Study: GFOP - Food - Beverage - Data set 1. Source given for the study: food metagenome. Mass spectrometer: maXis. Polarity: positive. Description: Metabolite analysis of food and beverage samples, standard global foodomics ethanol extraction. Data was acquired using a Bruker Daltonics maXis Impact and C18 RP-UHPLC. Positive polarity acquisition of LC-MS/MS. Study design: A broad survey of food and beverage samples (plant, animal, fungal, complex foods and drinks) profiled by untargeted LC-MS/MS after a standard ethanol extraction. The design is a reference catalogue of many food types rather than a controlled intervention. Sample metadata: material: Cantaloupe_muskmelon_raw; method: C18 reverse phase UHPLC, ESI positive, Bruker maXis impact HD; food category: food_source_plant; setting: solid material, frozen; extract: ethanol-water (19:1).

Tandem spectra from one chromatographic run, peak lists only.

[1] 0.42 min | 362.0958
- [85.0279, 15]
- [86.0939, 11]
- [97.0265, 10]
- [101.0212, 8]
- [109.0266, 7]
- [115.0369, 10]
- [127.0377, 43]
- [145.0477, 31]
- [155.0250, 8]
- [158.9933, 15]
- [160.0750, 11]
- [170.9969, 13]
- [182.0788, 7]
- [185.0395, 27]
- [191.0365, 10]
- [200.0426, 9]
- [201.0052, 9]
- [203.0513, 100]
- [219.0185, 7]
- [230.1364, 10]
- [261.0262, 17]
- [279.0344, 9]

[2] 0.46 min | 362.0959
- [85.0268, 14]
- [97.0298, 5]
- [110.9745, 6]
- [127.0372, 27]
- [130.0473, 9]
- [143.0159, 5]
- [145.0476, 20]
- [148.0584, 5]
- [158.9934, 11]
- [170.9952, 9]
- [182.0803, 6]
- [185.0402, 24]
- [187.1433, 6]
- [191.0362, 18]
- [196.1304, 5]
- [200.0437, 10]
- [201.0060, 14]
- [203.0513, 100]
- [219.0162, 11]
- [230.1352, 6]
- [261.0284, 17]
- [264.0584, 5]

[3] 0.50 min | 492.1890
- [102.0530, 2]
- [120.0788, 97]
- [121.0821, 12]
- [129.0355, 3]
- [130.0473, 13]
- [131.0475, 4]
- [147.0755, 10]
- [148.0585, 14]
- [149.0576, 6]
- [166.0844, 100]
- [167.0865, 9]
- [194.1000, 5]
- [313.1400, 4]
- [331.1472, 2]

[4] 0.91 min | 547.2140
- [144.0780, 3]
- [146.0571, 9]
- [159.0884, 2]
- [188.0691, 100]
- [189.0720, 14]
- [205.0954, 28]
- [206.0998, 4]
- [220.1152, 2]

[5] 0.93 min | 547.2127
- [144.0798, 3]
- [146.0583, 13]
- [159.0905, 3]
- [188.0686, 100]
- [189.0706, 14]
- [205.0949, 27]
- [206.0981, 4]
- [220.1156, 3]

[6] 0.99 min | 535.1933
- [146.0578, 16]
- [159.0909, 5]
- [185.0409, 11]
- [188.0685, 100]
- [189.0720, 15]
- [191.0356, 4]
- [200.0414, 2]
- [205.0952, 28]
- [206.0978, 4]
- [209.0492, 2]
- [261.0282, 3]
- [281.0684, 3]
- [353.0839, 30]
- [354.0872, 4]

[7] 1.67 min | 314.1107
- [85.0268, 31]
- [97.0267, 23]
- [98.9744, 100]
- [109.0257, 7]
- [116.9833, 14]
- [127.0348, 18]
- [145.0494, 15]
- [153.0186, 10]
- [155.0650, 20]
- [158.9951, 80]
- [159.0634, 9]
- [171.0312, 10]
- [177.0062, 31]
- [185.0424, 23]
- [189.0443, 14]
- [201.0064, 10]
- [203.0501, 27]
- [205.0122, 8]
- [207.0254, 8]
- [216.1228, 18]
- [219.0150, 14]
- [231.0527, 14]

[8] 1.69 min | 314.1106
- [85.0275, 35]
- [97.0263, 24]
- [98.9736, 100]
- [116.9846, 18]
- [127.0362, 20]
- [145.0461, 23]
- [153.0178, 12]
- [155.0653, 41]
- [158.9948, 98]
- [159.0658, 14]
- [171.0284, 11]
- [177.0052, 36]
- [185.0419, 42]
- [189.0463, 13]
- [203.0511, 28]
- [205.0098, 12]
- [207.0267, 11]
- [213.0418, 11]
- [216.1220, 13]
- [219.0141, 10]
- [231.0533, 19]
- [237.0276, 12]

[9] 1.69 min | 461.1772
- [85.0255, 8]
- [97.0253, 8]
- [98.9726, 8]
- [109.0280, 7]
- [127.0388, 5]
- [145.0455, 11]
- [158.9947, 100]
- [159.9980, 7]
- [177.0036, 41]
- [195.0082, 5]
- [213.0427, 13]
- [219.0165, 22]
- [231.0506, 22]
- [237.0240, 7]
- [273.0637, 10]
- [291.0725, 11]
- [317.1184, 5]
- [333.0829, 12]
- [351.0927, 35]
- [352.0991, 6]
- [369.1026, 15]

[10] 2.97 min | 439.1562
- [120.0807, 3]
- [179.0299, 4]
- [185.0390, 8]
- [201.0372, 5]
- [202.0573, 11]
- [439.1565, 100]

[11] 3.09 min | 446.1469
- [103.0513, 12]
- [130.0477, 6]
- [131.0467, 100]
- [132.0555, 6]
- [146.0256, 12]
- [147.0730, 9]
- [163.0712, 16]
- [201.1186, 5]
- [246.1343, 8]
- [287.0534, 6]

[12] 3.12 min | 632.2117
- [103.0521, 6]
- [131.0470, 100]
- [132.0498, 14]
- [162.0194, 9]
- [163.0739, 97]
- [164.0770, 6]
- [179.0455, 17]
- [233.0558, 5]
- [308.0894, 28]
- [309.0932, 7]
- [629.2214, 8]

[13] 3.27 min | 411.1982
- [129.0988, 3]
- [136.0726, 10]
- [207.0263, 3]
- [251.1037, 8]
- [409.1860, 3]
- [411.1978, 100]

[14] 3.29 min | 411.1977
- [110.0667, 4]
- [120.0788, 4]
- [136.0729, 23]
- [146.0587, 8]
- [179.0285, 3]
- [203.0541, 5]
- [206.0755, 5]
- [251.1006, 7]
- [411.1984, 100]

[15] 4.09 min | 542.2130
- [295.1032, 3]
- [325.1167, 100]
- [326.1194, 20]
- [327.1284, 6]
- [353.1121, 18]
- [354.1150, 5]
- [355.1239, 2]
- [385.1371, 13]
- [386.1397, 3]
- [474.1693, 4]

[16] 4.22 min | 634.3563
- [120.0797, 53]
- [129.0645, 30]
- [155.0799, 19]
- [177.1015, 21]
- [200.1009, 25]
- [203.1149, 29]
- [205.0947, 30]
- [219.1460, 22]
- [231.1124, 23]
- [231.1688, 30]
- [247.1424, 19]
- [257.1222, 69]
- [276.1331, 33]
- [302.1476, 45]
- [304.1636, 18]
- [311.1696, 21]
- [333.1533, 24]
- [359.1691, 27]
- [376.1978, 100]
- [404.1924, 73]
- [475.2632, 35]
- [503.2600, 45]

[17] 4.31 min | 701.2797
- [179.0519, 3]
- [321.1167, 3]
- [327.1313, 4]
- [328.1831, 3]
- [337.1183, 5]
- [343.1102, 4]
- [345.1422, 6]
- [379.1180, 3]
- [472.1825, 8]
- [486.1965, 16]
- [487.2028, 6]
- [490.1944, 4]
- [512.1769, 5]
- [513.1833, 9]
- [514.1948, 5]
- [544.1998, 6]
- [545.2139, 3]
- [625.2619, 8]
- [669.2533, 87]
- [670.2578, 34]
- [671.2587, 7]
- [701.2810, 100]

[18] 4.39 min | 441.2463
- [203.0494, 15]
- [261.1820, 4]
- [441.2458, 100]

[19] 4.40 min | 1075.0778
- [169.0951, 10]
- [215.1015, 14]
- [229.1166, 12]
- [240.1309, 16]
- [326.1336, 52]
- [344.1434, 91]
- [345.1466, 14]
- [375.2198, 23]
- [415.2146, 12]
- [443.2122, 100]
- [444.2145, 21]
- [450.2709, 12]
- [459.2080, 9]
- [474.2919, 12]
- [554.2418, 9]
- [572.2567, 73]
- [573.2542, 23]
- [740.3502, 12]
- [789.4404, 27]
- [789.9462, 23]
- [790.4473, 16]
- [811.3828, 27]

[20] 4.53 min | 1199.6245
- [197.1285, 15]
- [296.1974, 24]
- [298.1366, 11]
- [300.1890, 10]
- [310.1777, 13]
- [328.1852, 47]
- [409.2796, 14]
- [415.2181, 66]
- [416.2278, 10]
- [457.2279, 100]
- [458.2328, 21]
- [556.2973, 59]
- [557.2988, 24]
- [595.2731, 10]
- [685.3396, 41]
- [686.3518, 10]
- [754.3624, 25]
- [772.3790, 13]
- [825.3971, 59]
- [826.4026, 17]
- [843.4140, 10]
- [1173.0923, 11]

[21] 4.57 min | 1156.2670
- [197.1276, 24]
- [286.1740, 58]
- [296.1952, 23]
- [300.1880, 14]
- [310.1746, 25]
- [328.1849, 56]
- [344.1798, 11]
- [369.1774, 13]
- [409.2810, 24]
- [457.2270, 100]
- [458.2302, 34]
- [556.2980, 72]
- [557.2962, 19]
- [595.2695, 17]
- [685.3441, 49]
- [686.3448, 17]
- [754.3641, 18]
- [811.4274, 11]
- [825.3990, 57]
- [826.3950, 27]
- [843.4084, 14]
- [1108.5504, 12]

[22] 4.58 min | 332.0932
- [174.1840, 6]
- [201.0047, 3]
- [202.2129, 10]
- [219.0164, 4]
- [269.1880, 2]
- [279.0344, 3]
- [330.3354, 100]

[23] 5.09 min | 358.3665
- [202.2151, 14]
- [203.2185, 2]
- [358.3659, 100]

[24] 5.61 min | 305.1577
- [87.0056, 6]
- [111.0060, 41]
- [112.0080, 4]
- [129.0156, 100]
- [130.0189, 7]
- [139.0004, 52]
- [140.0027, 6]
- [157.0101, 14]
- [185.0779, 9]

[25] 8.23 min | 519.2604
- [251.0466, 11]
- [307.1080, 7]
- [308.1089, 3]
- [363.1666, 14]
- [364.1765, 3]
- [419.2331, 8]
- [519.2610, 100]

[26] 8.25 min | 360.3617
- [91.0537, 23]
- [268.2978, 85]
- [269.3027, 12]
- [360.3628, 100]

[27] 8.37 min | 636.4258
- [95.0840, 4]
- [109.0979, 5]
- [137.1281, 4]
- [148.9964, 4]
- [183.1377, 5]
- [208.1683, 5]
- [226.1776, 4]
- [239.2352, 8]
- [495.4046, 100]
- [496.4093, 35]
- [497.4149, 8]
- [511.3397, 11]
- [512.3326, 4]
- [618.4144, 5]

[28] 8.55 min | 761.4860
- [184.0705, 51]
- [365.1070, 7]
- [759.4838, 4]
- [761.4845, 100]

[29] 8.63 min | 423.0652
- [171.1359, 15]
- [203.0498, 33]
- [365.1032, 100]
- [366.1110, 13]

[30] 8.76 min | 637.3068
- [147.1145, 6]
- [239.0441, 4]
- [295.1057, 2]
- [337.0220, 25]
- [338.0269, 4]
- [393.0857, 38]
- [394.0898, 7]
- [469.1166, 5]
- [513.3518, 3]
- [525.1783, 32]
- [526.1818, 8]
- [581.2429, 100]
- [582.2468, 31]
- [583.2510, 6]
- [637.3055, 35]
